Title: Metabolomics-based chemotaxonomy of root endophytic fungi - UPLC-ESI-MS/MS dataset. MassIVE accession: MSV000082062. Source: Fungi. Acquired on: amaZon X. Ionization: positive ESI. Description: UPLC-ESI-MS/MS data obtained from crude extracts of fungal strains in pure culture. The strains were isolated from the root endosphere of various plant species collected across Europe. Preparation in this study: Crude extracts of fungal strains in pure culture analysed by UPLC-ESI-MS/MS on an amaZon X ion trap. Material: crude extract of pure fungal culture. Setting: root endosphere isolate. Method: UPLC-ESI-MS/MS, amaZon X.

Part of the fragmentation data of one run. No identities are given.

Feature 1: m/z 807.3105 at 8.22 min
mz, Relative
243.0608, 154
261.0573, 154
281.2271, 128
293.0633, 115
315.1605, 110
319.1468, 115
331.1737, 316
337.0932, 99
359.1132, 143
377.1955, 580
389.0942, 99
393.1169, 333
394.2064, 124
395.2207, 999
407.0832, 117
417.2213, 102
419.1016, 139
421.1743, 94
425.7923, 118
435.1510, 673
436.0702, 106
437.1134, 97
469.0952, 105
495.1634, 98
743.3280, 124
745.4282, 108
787.4385, 231
789.2805, 155

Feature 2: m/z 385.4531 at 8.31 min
mz, Relative
149.1025, 94
159.1228, 143
163.1686, 125
173.0987, 92
175.1035, 93
185.1101, 115
187.1759, 112
199.1149, 121
201.1248, 184
203.1486, 109
211.1921, 92
213.1283, 184
215.1391, 268
217.1158, 85
229.2297, 84
231.1008, 248
235.1185, 89
257.2165, 95
259.1552, 93
267.1230, 84
285.1967, 90
321.1939, 255
337.2512, 147
339.2394, 245
349.1873, 441
350.2444, 111
367.2387, 999
368.2432, 230

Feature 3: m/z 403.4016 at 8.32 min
mz, Relative
147.1065, 24
187.1335, 41
189.1553, 30
199.1429, 43
201.1369, 79
203.1799, 24
215.1398, 58
217.1660, 32
231.1594, 27
235.0947, 29
237.1170, 27
255.0712, 28
257.1500, 31
259.1382, 25
271.1908, 43
275.1609, 32
289.0789, 34
293.2047, 23
321.2775, 25
337.2342, 44
339.2077, 50
349.2443, 189
350.1945, 44
357.2671, 56
367.2202, 689
368.2236, 204
385.2347, 999
386.2459, 174

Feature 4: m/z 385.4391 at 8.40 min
mz, Relative
149.1459, 87
163.1468, 60
173.1350, 61
175.1284, 61
185.1631, 90
187.0357, 57
199.1312, 68
201.1644, 100
213.1205, 183
215.1632, 145
225.1298, 65
231.1588, 170
243.1778, 62
255.1404, 76
267.1504, 99
271.1154, 58
309.1555, 66
311.2041, 70
321.2021, 159
337.2415, 130
338.2597, 94
339.2471, 176
349.2516, 292
350.2548, 82
365.2136, 308
366.3091, 162
367.2216, 999
368.2113, 205

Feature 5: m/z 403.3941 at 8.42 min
mz, Relative
157.0936, 28
159.1501, 32
163.1823, 27
187.1151, 33
199.1366, 34
201.1164, 49
203.1404, 41
215.1662, 32
221.0465, 28
231.1101, 28
235.1511, 46
239.1887, 35
253.1521, 33
273.1877, 33
289.1750, 55
321.1671, 54
337.2048, 64
339.2319, 71
341.1999, 33
349.2334, 220
350.2242, 36
357.2678, 31
361.1470, 48
367.2349, 736
368.2242, 180
373.3022, 28
385.2253, 999
386.2173, 147

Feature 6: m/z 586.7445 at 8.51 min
mz, Relative
186.1098, 11
229.0144, 13
232.0976, 22
239.1296, 12
266.1275, 23
267.1376, 12
268.1765, 12
294.1099, 63
295.2168, 13
296.9999, 11
312.1475, 247
313.1399, 30
314.1980, 16
319.1795, 13
330.1534, 845
331.1454, 163
332.1424, 46
395.2093, 11
506.2784, 11
523.1320, 11
525.3783, 12
543.0566, 12
558.1406, 19
567.2523, 34
568.3546, 999
569.3204, 310
570.3479, 93

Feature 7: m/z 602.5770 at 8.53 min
mz, Relative
317.2653, 52
328.1294, 199
329.0984, 68
330.1098, 161
331.1117, 67
343.1718, 43
344.2106, 53
346.1156, 893
347.1225, 460
348.1379, 358
361.1055, 84
362.1624, 62
363.2240, 39
380.9218, 46
381.2052, 50
433.0838, 39
467.0903, 42
540.4406, 67
541.3127, 278
542.2865, 101
558.3203, 41
559.2626, 46
568.3383, 102
583.2542, 252
584.3345, 999
585.2915, 426
586.2798, 373
586.3912, 81

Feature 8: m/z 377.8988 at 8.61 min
mz, Relative
241.1148, 48
255.1693, 39
257.1612, 63
261.1629, 27
263.1960, 58
265.1896, 44
275.1302, 54
277.0660, 28
283.1658, 47
299.1524, 78
300.1519, 40
301.1047, 36
303.0891, 28
313.2065, 43
315.1986, 80
317.2121, 162
319.1291, 221
320.1378, 68
331.1754, 620
332.1665, 177
333.2025, 120
335.1191, 32
341.1392, 262
342.1754, 53
343.1398, 63
359.1560, 999
360.1469, 242
361.2003, 215

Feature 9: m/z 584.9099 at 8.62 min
mz, Relative
195.0665, 24
196.0829, 22
198.0961, 10
210.1214, 19
225.0751, 10
229.0702, 41
232.0920, 26
238.0589, 19
266.1134, 23
268.1798, 13
284.1649, 15
294.1324, 76
295.1796, 20
297.1169, 25
312.1123, 339
313.1563, 82
330.1483, 999
331.1357, 223
332.1136, 34
522.3246, 70
523.4022, 33
524.3381, 12
566.3383, 12
568.3379, 81
569.4855, 19

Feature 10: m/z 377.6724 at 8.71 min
mz, Relative
239.0945, 71
241.0888, 53
255.1007, 53
259.1484, 47
263.1614, 46
265.1451, 48
279.1621, 204
280.1384, 50
283.1740, 79
284.1083, 40
299.1431, 65
301.1746, 49
307.1213, 41
313.1926, 75
315.1948, 118
316.1452, 43
317.1749, 184
318.1934, 60
319.1346, 191
331.1780, 650
332.1406, 183
333.1795, 65
335.1687, 54
341.1556, 294
342.1114, 58
349.1763, 64
359.1541, 999
360.1561, 291

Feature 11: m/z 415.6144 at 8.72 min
mz, Relative
119.1392, 999
120.1099, 126
132.9799, 87
151.1070, 62
229.1110, 182
235.0842, 81
244.0790, 62
253.0392, 50
277.1165, 126
279.0923, 77
292.9905, 90
295.1168, 390
317.1674, 90
331.1758, 73
335.2092, 58
354.2925, 47
356.2008, 92
361.1197, 104
363.1662, 98
371.1660, 48
373.1791, 974
379.1423, 96
396.1682, 128
397.1155, 279
398.0235, 80
398.2784, 77
399.1418, 119
399.8344, 55

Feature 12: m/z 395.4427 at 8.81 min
mz, Relative
199.0761, 314
225.1426, 821
226.1482, 140
237.0829, 81
238.0984, 140
239.1353, 157
243.1086, 831
244.0999, 95
253.0750, 70
255.1042, 221
263.1182, 69
278.1354, 143
279.1883, 95
291.1571, 171
303.1730, 117
309.1224, 107
317.2214, 89
319.1808, 163
331.1884, 324
332.1563, 74
335.1729, 109
337.1435, 86
341.1426, 67
349.1628, 69
359.1677, 350
360.1906, 121
377.1618, 999
378.1797, 203
